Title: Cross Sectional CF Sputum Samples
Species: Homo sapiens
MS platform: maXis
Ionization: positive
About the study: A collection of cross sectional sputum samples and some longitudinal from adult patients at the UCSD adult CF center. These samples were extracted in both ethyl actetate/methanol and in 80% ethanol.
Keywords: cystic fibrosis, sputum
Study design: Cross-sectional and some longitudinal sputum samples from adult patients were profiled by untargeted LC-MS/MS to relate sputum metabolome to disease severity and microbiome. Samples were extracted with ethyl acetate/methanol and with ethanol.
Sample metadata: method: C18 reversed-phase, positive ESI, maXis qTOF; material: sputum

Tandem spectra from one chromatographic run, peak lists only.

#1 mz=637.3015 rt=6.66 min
        mz norm. int.
   147.089          6
   239.026          8
   295.099          6
   337.012         32
   393.076         35
   394.081         10
   469.108         13
   525.174         36
   526.178         10
   581.239        100
   582.242         27
   582.303          4
   583.245          9
   637.302         13

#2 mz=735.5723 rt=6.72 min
        mz norm. int.
    62.046          5
    98.034          5
   129.025          5
   140.043          5
   170.095          5
   184.051        100
   185.053          9
   353.262          7
   379.272        100
   380.275         29
   381.281          6
   489.302          5
   599.453          5
   666.481          6

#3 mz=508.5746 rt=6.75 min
        mz norm. int.
    84.993          5
    94.028          5
   111.088          4
   125.065          5
   175.134          4
   216.081          4
   256.282          6
   260.144          4
   284.280          6
   300.163          4
   490.397          5
   505.336          4
   506.557          4
   508.575        100

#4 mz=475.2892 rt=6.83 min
        mz norm. int.
   107.014         14
   173.045         17
   182.057         15
   235.035         17
   251.032         90
   291.101         28
   306.986         16
   307.097         69
   347.161         28
   362.252         16
   363.163        100
   404.235         22
   409.216         15
   459.331         16

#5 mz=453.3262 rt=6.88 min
        mz norm. int.
    97.936         12
    98.952         13
   101.006         13
   140.037         14
   141.096         12
   159.926         12
   187.014        100
   216.093         14
   227.087         12
   228.216         14
   256.247         21
   367.279         12
   373.984         13
   394.440         12

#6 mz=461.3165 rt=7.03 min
        mz norm. int.
   123.014         16
   127.042         10
   151.126         10
   165.027         11
   171.097          9
   184.062          9
   198.084         12
   238.148          9
   290.196         11
   291.086         10
   291.193         10
   399.351         11
   402.218         12
   461.315        100

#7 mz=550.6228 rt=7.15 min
        mz norm. int.
    81.104          6
   202.145          5
   249.729          7
   270.259          5
   277.164          5
   279.174          5
   301.138          5
   350.892          5
   397.950          6
   492.595          5
   508.535          8
   534.553          6
   548.598          6
   550.622        100

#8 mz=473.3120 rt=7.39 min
        mz norm. int.
   173.015          4
   248.882          4
   249.051         32
   250.053         12
   295.749          4
   305.117         85
   306.119          6
   307.126          4
   312.262          4
   361.181        100
   362.186         19
   363.188          5
   417.249         15
   418.253          5

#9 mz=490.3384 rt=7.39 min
        mz norm. int.
   147.092          3
   242.266          2
   249.050         25
   250.049          3
   270.295          3
   305.116         37
   306.117         12
   361.183        100
   362.186         28
   363.185          8
   417.246         28
   418.248         10
   473.308         10
   488.361          3

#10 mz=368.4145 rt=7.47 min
        mz norm. int.
    81.027          8
    91.015          6
    95.050          8
   109.065          7
   129.036          6
   146.054          7
   161.110         11
   162.116          7
   175.128          8
   187.125          6
   235.111          6
   273.247          7
   324.316          7
   368.416        100

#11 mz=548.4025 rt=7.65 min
        mz norm. int.
   154.985         15
   155.030         12
   242.846         11
   262.142         11
   284.799         11
   371.394         12
   376.383        100
   377.386         51
   394.398         44
   395.394         20
   474.360         13
   530.389         12
   546.592         11
   548.400         17

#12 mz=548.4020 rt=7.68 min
        mz norm. int.
    84.061         11
   123.086         11
   140.115         15
   175.086         12
   263.944         11
   272.281         12
   326.288         13
   376.381        100
   376.425         27
   377.386         12
   378.389         21
   394.394         34
   488.198         11
   548.400         26

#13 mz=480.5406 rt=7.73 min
        mz norm. int.
    86.059         18
   202.185         14
   226.225         13
   228.219         13
   228.254         14
   242.266         19
   253.789         16
   264.245         13
   284.282         20
   338.093         14
   363.285         13
   386.704         13
   455.102         16
   480.542        100

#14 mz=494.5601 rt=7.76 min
        mz norm. int.
   112.972         10
   143.053          8
   146.929          8
   169.002          8
   184.050          7
   184.904          7
   205.016         10
   225.156          7
   242.258          7
   252.868          8
   270.295          9
   363.016          7
   372.179          7
   494.560        100

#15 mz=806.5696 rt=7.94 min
        mz norm. int.
    51.072         16
   129.077         12
   136.061         15
   143.091         13
   163.183         12
   173.105         11
   184.051        100
   185.053         19
   228.107         11
   274.088         11
   313.211         12
   511.126         11
   560.290         16
   806.569         18

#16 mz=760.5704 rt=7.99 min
        mz norm. int.
    63.917         13
   184.047        100
   185.046         21
   201.041         11
   242.146         12
   294.720         14
   454.293         11
   464.117         12
   488.849         11
   494.761         12
   506.132         12
   605.028         12
   641.799         11
   674.383         11

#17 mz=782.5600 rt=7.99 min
        mz norm. int.
   167.061         12
   184.047        100
   184.072         14
   185.051         14
   243.053         16
   272.050         14
   284.177         13
   343.221         13
   454.768         12
   464.241         12
   494.863         13
   503.216         14
   629.874         14
   641.149         16
